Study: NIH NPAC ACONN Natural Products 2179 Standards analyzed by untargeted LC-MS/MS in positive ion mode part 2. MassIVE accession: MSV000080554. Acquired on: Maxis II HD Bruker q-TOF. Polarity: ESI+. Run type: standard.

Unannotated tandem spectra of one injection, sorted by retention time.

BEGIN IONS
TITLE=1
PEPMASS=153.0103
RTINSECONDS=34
78.995 508
97.008 999
101.014 228
104.995 237
109.012 188
118.015 188
123.007 236
140.981 329
141.016 345
141.988 205
END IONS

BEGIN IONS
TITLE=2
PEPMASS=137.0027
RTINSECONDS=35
77.987 328
86.004 169
86.993 489
95.010 999
95.997 697
97.006 127
104.014 324
107.000 104
116.005 307
125.010 135
END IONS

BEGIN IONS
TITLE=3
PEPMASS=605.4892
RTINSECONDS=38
152.947 497
155.934 220
170.958 999
188.967 187
247.932 98
545.488 722
545.986 177
546.489 89
566.485 120
575.488 116
END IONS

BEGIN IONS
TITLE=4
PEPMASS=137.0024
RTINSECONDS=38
76.996 165
77.988 161
86.003 278
86.994 802
95.009 999
95.999 866
97.007 201
104.014 480
109.988 138
125.010 111
END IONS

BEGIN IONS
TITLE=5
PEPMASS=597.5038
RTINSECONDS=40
154.985 147
247.930 133
498.494 132
507.505 209
519.496 358
528.497 999
528.997 279
537.505 207
545.959 117
565.967 152
END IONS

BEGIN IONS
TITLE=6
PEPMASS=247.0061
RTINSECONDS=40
125.001 235
143.012 523
143.984 460
153.894 205
159.007 999
168.918 229
168.990 276
171.906 408
186.928 400
187.002 651
END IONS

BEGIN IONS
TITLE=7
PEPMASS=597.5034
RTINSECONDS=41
170.959 189
188.968 108
247.931 143
442.487 116
451.493 257
498.489 175
519.491 182
528.496 999
528.998 175
565.960 180
END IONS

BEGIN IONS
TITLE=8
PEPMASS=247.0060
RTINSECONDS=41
125.003 204
140.996 197
143.012 554
143.984 414
159.007 999
168.919 276
168.992 203
171.904 258
186.927 471
187.002 645
END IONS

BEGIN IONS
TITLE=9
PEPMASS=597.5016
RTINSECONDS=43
95.012 69
170.954 71
321.932 72
453.953 77
519.495 213
528.495 999
529.003 213
540.012 75
545.488 68
545.961 91
END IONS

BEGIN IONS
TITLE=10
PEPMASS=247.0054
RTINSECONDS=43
125.001 241
140.996 234
143.012 371
143.984 387
159.007 999
168.918 269
168.992 400
171.906 417
186.928 725
187.002 884
END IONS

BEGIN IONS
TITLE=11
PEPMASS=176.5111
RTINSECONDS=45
76.998 54
86.004 316
86.993 120
95.009 999
96.000 179
104.014 539
105.013 44
116.006 318
125.010 192
146.008 165
END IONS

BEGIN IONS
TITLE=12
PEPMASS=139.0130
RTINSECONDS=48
78.998 194
95.999 39
96.986 46
97.008 999
99.001 47
101.001 69
104.957 51
109.093 36
118.015 35
123.978 54
END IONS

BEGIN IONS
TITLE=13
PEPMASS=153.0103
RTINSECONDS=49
78.996 279
97.007 999
101.013 241
104.994 263
110.019 233
118.018 189
123.008 341
140.980 245
141.017 346
141.985 188
END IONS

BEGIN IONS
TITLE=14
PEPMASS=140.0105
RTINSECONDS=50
78.996 289
79.027 44
80.986 145
90.980 86
97.007 999
99.001 352
118.016 52
119.013 65
125.973 69
127.980 79
END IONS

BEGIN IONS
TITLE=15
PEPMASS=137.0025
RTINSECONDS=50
74.974 100
78.017 64
82.097 65
86.003 182
86.993 880
95.009 953
95.998 999
104.014 503
116.009 93
125.011 119
END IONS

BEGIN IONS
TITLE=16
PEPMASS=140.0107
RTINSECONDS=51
76.948 70
78.995 267
79.019 81
80.991 121
97.007 999
99.002 524
105.963 109
106.990 82
124.965 325
125.002 89
END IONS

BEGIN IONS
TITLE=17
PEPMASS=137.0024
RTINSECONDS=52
77.987 448
86.003 311
86.101 83
86.976 124
86.992 479
87.930 107
95.009 999
95.998 739
104.013 706
116.002 193
END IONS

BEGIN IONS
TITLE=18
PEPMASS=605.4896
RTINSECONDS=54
137.924 94
152.947 608
155.934 171
170.958 999
173.948 83
188.966 238
545.486 679
545.995 164
565.961 88
575.484 143
END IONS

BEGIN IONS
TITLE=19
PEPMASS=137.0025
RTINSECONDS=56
77.987 165
86.004 218
86.991 494
95.009 999
95.997 485
102.949 58
104.014 629
116.006 83
125.010 131
125.981 62
END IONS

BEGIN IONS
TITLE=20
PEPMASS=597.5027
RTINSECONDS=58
136.976 65
451.497 81
498.500 103
507.489 73
519.494 322
519.723 74
528.497 999
529.002 254
537.487 99
565.968 171
END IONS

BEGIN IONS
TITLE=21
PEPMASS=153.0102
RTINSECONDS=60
78.997 589
97.007 999
101.014 389
104.996 272
109.010 225
110.018 234
118.017 235
123.009 479
140.981 310
141.018 375
END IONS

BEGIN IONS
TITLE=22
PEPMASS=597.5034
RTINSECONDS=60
136.973 113
154.984 127
170.958 99
451.489 97
507.509 193
519.491 290
528.499 999
529.003 137
529.501 102
537.504 203
END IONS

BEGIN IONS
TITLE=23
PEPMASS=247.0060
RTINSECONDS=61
125.002 234
140.996 198
143.012 500
143.983 368
159.007 999
168.919 263
168.992 313
171.905 503
186.927 514
187.002 711
END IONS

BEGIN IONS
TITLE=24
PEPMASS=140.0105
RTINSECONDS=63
78.994 271
80.993 123
88.992 166
97.008 999
99.002 690
104.989 112
107.018 124
115.016 196
124.966 239
134.961 158
END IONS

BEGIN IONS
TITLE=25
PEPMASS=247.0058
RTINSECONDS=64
125.002 174
143.011 491
143.984 393
153.892 145
159.008 999
168.918 131
168.992 188
171.904 394
186.928 510
187.003 448
END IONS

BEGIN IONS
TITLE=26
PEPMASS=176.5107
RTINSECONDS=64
76.999 71
86.003 378
86.993 114
95.009 999
96.004 182
104.014 498
107.001 56
116.005 329
125.011 240
146.008 118
END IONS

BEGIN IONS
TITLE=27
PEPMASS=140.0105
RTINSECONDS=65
80.992 369
97.010 999
99.003 461
101.994 406
108.992 444
110.010 429
119.017 449
123.971 414
124.964 469
125.974 352
END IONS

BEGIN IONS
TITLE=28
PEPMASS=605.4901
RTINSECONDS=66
152.948 643
155.935 137
170.958 951
171.959 102
188.970 123
247.931 101
545.490 999
545.984 212
546.493 162
575.491 179
END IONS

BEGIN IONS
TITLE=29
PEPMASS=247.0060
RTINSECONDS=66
90.903 174
140.996 165
143.014 484
143.983 382
153.896 203
159.008 999
168.991 361
171.904 395
186.929 324
187.002 588
END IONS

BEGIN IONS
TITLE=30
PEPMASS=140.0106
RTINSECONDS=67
79.021 225
80.994 287
97.007 999
99.004 919
107.931 323
110.010 556
119.016 217
122.986 241
124.967 434
125.005 219
END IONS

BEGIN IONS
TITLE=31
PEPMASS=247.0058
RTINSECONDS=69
140.996 302
143.012 623
143.982 268
159.007 999
168.919 145
168.993 485
171.904 194
186.929 664
187.002 767
189.913 159
END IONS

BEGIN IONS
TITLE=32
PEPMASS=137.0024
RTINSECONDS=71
77.987 208
86.005 300
86.993 999
95.008 690
95.999 493
97.005 224
104.015 472
108.008 64
116.004 75
125.014 60
END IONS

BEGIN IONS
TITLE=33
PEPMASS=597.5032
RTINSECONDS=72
170.958 102
172.996 80
442.486 88
498.502 93
507.500 77
519.488 210
519.995 73
528.497 999
528.998 154
545.952 85
END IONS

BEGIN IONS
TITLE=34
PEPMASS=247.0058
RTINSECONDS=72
125.002 156
140.997 207
143.012 359
143.982 460
159.008 999
168.917 171
168.992 428
171.904 190
186.930 362
187.002 883
END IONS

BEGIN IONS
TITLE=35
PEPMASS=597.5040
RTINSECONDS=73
170.959 135
247.936 112
442.490 86
451.495 98
507.502 153
519.488 379
528.500 999
528.997 295
537.506 110
565.962 102
END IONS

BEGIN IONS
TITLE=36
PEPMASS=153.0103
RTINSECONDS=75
78.996 204
97.007 999
101.014 169
104.962 146
108.992 132
110.019 170
118.016 156
123.007 260
140.979 294
141.016 307
END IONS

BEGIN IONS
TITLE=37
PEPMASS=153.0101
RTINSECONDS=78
78.997 227
79.022 68
97.007 999
101.014 113
104.994 110
110.020 81
118.017 89
123.007 180
140.979 151
141.016 322
END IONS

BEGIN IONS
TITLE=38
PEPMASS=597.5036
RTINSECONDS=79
152.948 142
170.965 84
172.996 82
451.494 151
507.499 120
519.493 262
519.993 107
528.496 999
528.997 372
529.499 74
END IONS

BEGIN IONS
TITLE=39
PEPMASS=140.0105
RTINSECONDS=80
71.988 93
78.994 530
80.991 91
88.993 147
97.007 999
99.005 710
101.995 107
115.018 146
117.013 132
124.964 277
END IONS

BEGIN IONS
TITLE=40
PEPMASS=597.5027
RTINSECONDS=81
154.988 104
451.487 100
498.497 124
507.498 83
519.493 250
528.495 999
528.998 138
537.501 138
545.488 98
545.969 80
END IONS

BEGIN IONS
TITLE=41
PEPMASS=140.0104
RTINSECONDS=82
69.991 107
78.997 168
81.018 113
95.007 125
97.006 999
99.004 690
108.997 112
117.012 158
119.007 127
124.966 131
END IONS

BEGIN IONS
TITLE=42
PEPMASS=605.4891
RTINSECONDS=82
137.926 84
152.947 365
155.935 130
168.961 85
170.958 999
188.970 198
536.487 76
545.489 770
545.985 171
575.495 75
END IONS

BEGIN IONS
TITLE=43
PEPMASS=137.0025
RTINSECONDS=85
77.987 151
86.003 661
86.993 999
95.009 609
95.999 522
97.005 140
104.013 224
108.013 87
116.006 245
125.011 123
END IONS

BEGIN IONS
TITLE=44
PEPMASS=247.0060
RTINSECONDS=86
125.002 280
143.012 446
143.983 299
159.007 999
168.915 198
168.992 488
171.905 430
186.931 489
187.002 809
189.916 165
END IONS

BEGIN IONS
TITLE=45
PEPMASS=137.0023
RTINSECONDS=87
77.988 345
86.004 332
86.993 788
95.009 975
95.997 999
97.007 122
104.014 524
105.006 152
116.006 219
125.011 162
END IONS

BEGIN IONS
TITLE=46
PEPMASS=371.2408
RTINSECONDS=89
118.086 715
154.943 137
167.117 134
172.955 129
195.113 833
232.953 75
250.968 104
254.163 999
255.167 132
294.956 100
END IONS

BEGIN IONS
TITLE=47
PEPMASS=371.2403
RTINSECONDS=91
118.086 688
125.068 186
154.945 211
167.118 107
172.951 253
195.114 754
250.968 190
254.163 999
255.167 175
294.954 350
END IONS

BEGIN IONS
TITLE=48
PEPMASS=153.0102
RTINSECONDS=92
78.997 531
97.007 999
101.014 209
104.962 125
104.994 133
109.013 115
110.020 176
140.979 133
141.017 175
141.987 215
END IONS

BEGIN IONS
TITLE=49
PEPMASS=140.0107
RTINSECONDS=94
78.995 305
87.990 101
90.988 57
97.008 999
99.002 483
100.996 130
108.992 193
110.005 117
117.023 110
124.965 144
END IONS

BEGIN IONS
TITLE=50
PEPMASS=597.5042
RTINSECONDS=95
136.973 122
321.927 91
395.488 100
498.500 117
507.500 150
519.495 360
528.496 999
528.996 174
537.500 136
545.934 61
END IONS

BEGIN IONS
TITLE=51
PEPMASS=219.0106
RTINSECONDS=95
105.967 75
134.953 69
140.997 121
143.984 136
145.978 70
149.964 75
158.953 284
159.007 999
161.001 70
219.011 234
END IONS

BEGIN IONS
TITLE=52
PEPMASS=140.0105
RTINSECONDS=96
78.999 262
79.020 127
97.008 999
99.002 735
110.007 115
117.014 240
122.970 299
124.966 159
125.010 172
135.957 89
END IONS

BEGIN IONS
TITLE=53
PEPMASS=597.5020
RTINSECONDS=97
154.988 116
170.957 100
442.484 99
451.490 111
498.492 116
507.499 148
519.496 339
528.502 999
528.995 374
537.494 120
END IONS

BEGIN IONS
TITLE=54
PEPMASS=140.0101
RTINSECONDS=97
78.994 232
80.994 157
88.993 130
97.006 999
99.004 550
106.012 155
110.007 79
124.963 115
125.972 149
127.992 121
END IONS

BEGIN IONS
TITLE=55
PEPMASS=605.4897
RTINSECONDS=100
137.922 137
152.948 520
155.935 178
170.957 999
188.969 153
545.488 875
545.990 230
565.964 107
566.484 127
575.494 141
END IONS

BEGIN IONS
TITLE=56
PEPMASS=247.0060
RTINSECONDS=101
125.004 204
143.013 406
143.983 254
153.894 253
159.007 999
168.920 190
168.993 325
171.905 444
186.927 653
187.002 613
END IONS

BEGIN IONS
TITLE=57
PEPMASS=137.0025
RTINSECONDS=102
77.986 297
86.004 455
86.993 396
87.106 90
95.009 983
95.998 999
97.003 120
104.012 413
116.007 172
129.011 89
END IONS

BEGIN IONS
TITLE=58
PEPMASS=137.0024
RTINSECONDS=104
77.988 260
78.015 72
86.002 115
86.993 999
87.999 113
95.010 982
95.997 569
104.014 303
116.006 370
125.015 108
END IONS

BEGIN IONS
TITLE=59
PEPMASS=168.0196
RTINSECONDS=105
91.987 312
100.002 876
101.001 259
101.998 554
102.971 148
108.017 999
109.006 252
111.004 129
120.980 153
138.016 319
END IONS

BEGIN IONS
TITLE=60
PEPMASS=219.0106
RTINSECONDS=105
97.007 147
99.004 82
122.982 58
140.998 66
143.932 76
143.982 448
157.012 86
158.952 73
159.008 999
219.013 140
END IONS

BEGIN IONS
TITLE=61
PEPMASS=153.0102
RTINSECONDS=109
78.995 230
90.978 162
97.007 999
106.974 112
109.012 163
118.017 177
123.009 113
140.979 211
141.017 219
141.986 142
END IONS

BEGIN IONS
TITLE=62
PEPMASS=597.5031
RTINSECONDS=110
136.976 69
442.492 69
480.498 67
507.506 108
519.490 322
520.009 96
528.499 999
528.998 185
537.504 77
565.958 89
END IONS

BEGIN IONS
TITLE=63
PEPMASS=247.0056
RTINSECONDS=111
90.903 195
125.002 259
143.014 501
143.984 303
159.008 999
168.918 283
168.992 367
171.906 375
186.929 447
187.001 564
END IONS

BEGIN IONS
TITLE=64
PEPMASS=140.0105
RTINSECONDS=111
79.000 306
79.021 103
80.993 186
97.008 999
99.003 594
110.891 115
118.995 99
122.984 115
124.967 257
125.001 111
END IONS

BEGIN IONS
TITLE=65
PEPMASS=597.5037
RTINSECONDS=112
154.987 134
172.996 82
498.503 94
507.508 87
519.491 178
528.497 999
528.994 138
529.505 75
537.505 163
565.957 86
END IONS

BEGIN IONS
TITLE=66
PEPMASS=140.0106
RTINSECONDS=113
78.997 436
80.992 261
88.990 119
97.007 999
99.003 975
104.989 105
110.005 121
118.016 137
119.012 98
124.965 170
END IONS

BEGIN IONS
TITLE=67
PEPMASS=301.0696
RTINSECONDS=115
98.975 711
158.995 651
168.981 769
176.989 436
186.991 999
195.001 602
195.069 548
205.003 657
219.020 473
279.028 798
END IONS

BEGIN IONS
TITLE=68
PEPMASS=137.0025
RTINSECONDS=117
77.990 114
86.004 174
86.993 371
87.930 70
95.009 999
95.998 695
97.006 84
104.016 615
116.005 379
125.007 71
END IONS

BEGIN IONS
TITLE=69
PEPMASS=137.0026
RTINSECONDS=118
76.999 86
77.987 203
86.004 262
86.993 338
87.995 93
95.009 999
95.999 537
104.014 476
116.006 218
125.008 96
END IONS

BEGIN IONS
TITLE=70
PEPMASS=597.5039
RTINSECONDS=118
147.044 174
154.986 297
225.027 171
234.988 166
451.479 234
519.515 191
519.987 118
528.494 999
528.995 194
565.972 136
END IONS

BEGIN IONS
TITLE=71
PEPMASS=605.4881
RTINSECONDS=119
137.924 130
152.947 546
155.933 284
170.959 999
175.044 151
247.932 202
536.997 156
545.487 677
545.996 325
546.482 173
END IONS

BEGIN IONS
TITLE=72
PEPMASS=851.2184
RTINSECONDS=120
147.044 23
185.042 20
187.038 48
197.022 38
215.031 20
275.054 837
276.057 77
437.108 999
438.111 168
END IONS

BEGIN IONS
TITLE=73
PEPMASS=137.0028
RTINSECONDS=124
77.989 246
78.015 83
86.003 360
86.993 867
87.927 90
95.009 999
96.000 939
97.001 91
104.013 589
118.991 108
END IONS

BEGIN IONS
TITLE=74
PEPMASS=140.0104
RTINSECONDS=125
78.996 288
79.022 194
80.991 313
97.007 999
99.003 876
110.981 118
117.012 142
122.968 159
123.977 109
124.964 594
END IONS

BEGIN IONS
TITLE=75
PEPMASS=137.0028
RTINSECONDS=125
86.003 293
86.993 888
87.992 112
95.008 999
95.999 648
97.005 109
104.013 567
108.011 73
116.006 75
125.011 180
END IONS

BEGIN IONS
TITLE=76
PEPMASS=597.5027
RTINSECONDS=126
154.984 165
170.955 94
451.499 133
498.495 114
507.501 179
519.495 130
519.990 95
528.496 999
528.997 234
537.498 173
END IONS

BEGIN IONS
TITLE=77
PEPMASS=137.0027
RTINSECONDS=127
77.988 265
81.997 64
86.994 477
95.008 898
95.999 999
97.003 80
104.014 626
113.941 49
116.005 106
118.955 70
END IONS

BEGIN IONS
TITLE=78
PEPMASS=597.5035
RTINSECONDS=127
154.984 79
170.957 134
451.492 66
498.492 62
507.497 85
519.491 213
528.498 999
529.001 270
537.497 66
565.970 65
END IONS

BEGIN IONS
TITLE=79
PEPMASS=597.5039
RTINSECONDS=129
136.973 79
451.493 148
498.503 85
507.498 184
519.493 198
528.496 999
529.000 134
529.501 129
537.494 129
565.959 122
END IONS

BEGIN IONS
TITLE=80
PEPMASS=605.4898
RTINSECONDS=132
137.922 100
152.947 511
155.935 205
170.958 999
188.969 217
247.932 140
545.488 633
545.990 126
546.488 104
575.497 143
END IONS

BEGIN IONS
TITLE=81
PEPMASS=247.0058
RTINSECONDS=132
125.000 269
143.013 530
143.985 417
153.893 240
159.006 999
168.918 285
168.992 535
171.905 370
186.929 505
187.002 887
END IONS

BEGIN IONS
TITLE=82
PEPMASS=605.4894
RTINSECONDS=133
137.922 133
152.947 599
155.933 364
170.958 948
188.965 136
247.933 173
545.489 999
545.988 304
566.491 118
575.492 274
END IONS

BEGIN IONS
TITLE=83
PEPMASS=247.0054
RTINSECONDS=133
90.903 267
125.001 230
143.012 446
143.984 429
153.893 245
159.006 999
168.917 438
171.905 478
186.928 614
187.002 579
END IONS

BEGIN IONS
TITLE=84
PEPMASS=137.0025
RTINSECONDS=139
76.997 67
77.987 168
86.004 195
86.994 784
94.990 126
95.008 907
95.998 999
97.003 89
104.014 308
116.006 101
END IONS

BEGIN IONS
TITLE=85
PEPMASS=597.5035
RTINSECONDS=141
121.063 265
136.975 120
167.069 174
172.994 185
173.062 128
472.497 126
507.494 181
519.500 117
528.499 999
529.004 328
END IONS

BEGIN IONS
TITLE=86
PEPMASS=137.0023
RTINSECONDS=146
76.999 141
77.987 293
86.003 391
86.993 881
87.929 71
95.009 999
95.998 805
97.004 89
102.952 110
104.014 407
END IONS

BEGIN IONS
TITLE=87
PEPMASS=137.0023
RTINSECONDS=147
77.987 143
78.017 76
86.003 428
86.993 598
95.009 999
95.978 74
95.999 975
97.001 78
104.013 451
125.011 119
END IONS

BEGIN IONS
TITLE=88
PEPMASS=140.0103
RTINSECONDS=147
78.997 511
88.992 211
97.006 890
99.004 999
110.006 254
117.010 198
124.969 265
124.998 202
126.984 175
127.954 287
END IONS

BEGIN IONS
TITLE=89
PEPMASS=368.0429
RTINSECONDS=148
98.976 802
105.047 448
121.066 999
205.992 461
251.017 863
291.083 617
315.055 698
339.943 636
356.946 457
357.048 658
END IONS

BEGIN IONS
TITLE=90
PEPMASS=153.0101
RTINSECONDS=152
78.994 107
97.007 999
101.014 219
109.014 200
110.019 171
125.959 84
139.001 101
140.980 164
141.017 435
141.985 87
END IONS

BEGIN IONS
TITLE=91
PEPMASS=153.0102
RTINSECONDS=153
78.995 586
97.008 999
101.014 324
104.996 359
108.991 278
109.011 340
110.019 558
123.006 244
140.978 500
141.017 715
END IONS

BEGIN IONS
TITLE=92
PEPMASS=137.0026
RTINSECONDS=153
76.997 177
77.989 80
86.002 257
86.993 925
88.002 62
95.010 999
95.998 679
96.997 79
104.014 419
116.005 81
END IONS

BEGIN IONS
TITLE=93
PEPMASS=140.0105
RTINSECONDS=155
80.986 122
87.997 93
97.007 999
99.003 381
100.006 96
110.980 103
117.012 81
119.014 91
124.965 343
125.973 240
END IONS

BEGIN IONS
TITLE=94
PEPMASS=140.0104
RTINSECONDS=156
78.994 311
88.954 115
97.008 637
97.993 112
99.002 999
101.996 105
106.990 162
108.992 108
117.014 317
125.972 222
END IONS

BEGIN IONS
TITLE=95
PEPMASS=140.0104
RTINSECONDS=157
78.998 532
80.994 150
88.993 286
97.007 999
99.003 712
106.984 163
110.008 206
117.014 126
122.977 159
124.964 237
END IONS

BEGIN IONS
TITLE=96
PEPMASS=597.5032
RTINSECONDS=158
154.987 192
234.990 180
498.494 108
507.501 201
528.499 999
528.998 260
529.493 120
538.022 114
545.957 139
565.964 149
END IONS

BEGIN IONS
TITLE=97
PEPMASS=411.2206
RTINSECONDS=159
149.060 72
161.060 159
175.075 47
179.070 279
201.093 57
211.111 77
287.165 94
315.195 119
333.207 999
334.209 179
END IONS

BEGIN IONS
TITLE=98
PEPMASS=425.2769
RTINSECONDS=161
164.108 122
215.109 88
243.101 74
286.212 119
305.234 70
328.237 86
347.187 144
363.275 417
407.266 999
408.272 94
END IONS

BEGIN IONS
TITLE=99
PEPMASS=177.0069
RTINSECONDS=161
86.003 146
86.996 140
95.009 999
96.004 227
97.002 82
104.015 453
105.013 137
116.006 282
117.004 170
126.011 84
END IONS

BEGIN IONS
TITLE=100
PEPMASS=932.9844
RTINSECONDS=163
305.177 828
306.180 206
327.157 261
345.167 161
485.240 500
485.741 273
494.245 183
628.319 999
628.821 640
629.324 301
END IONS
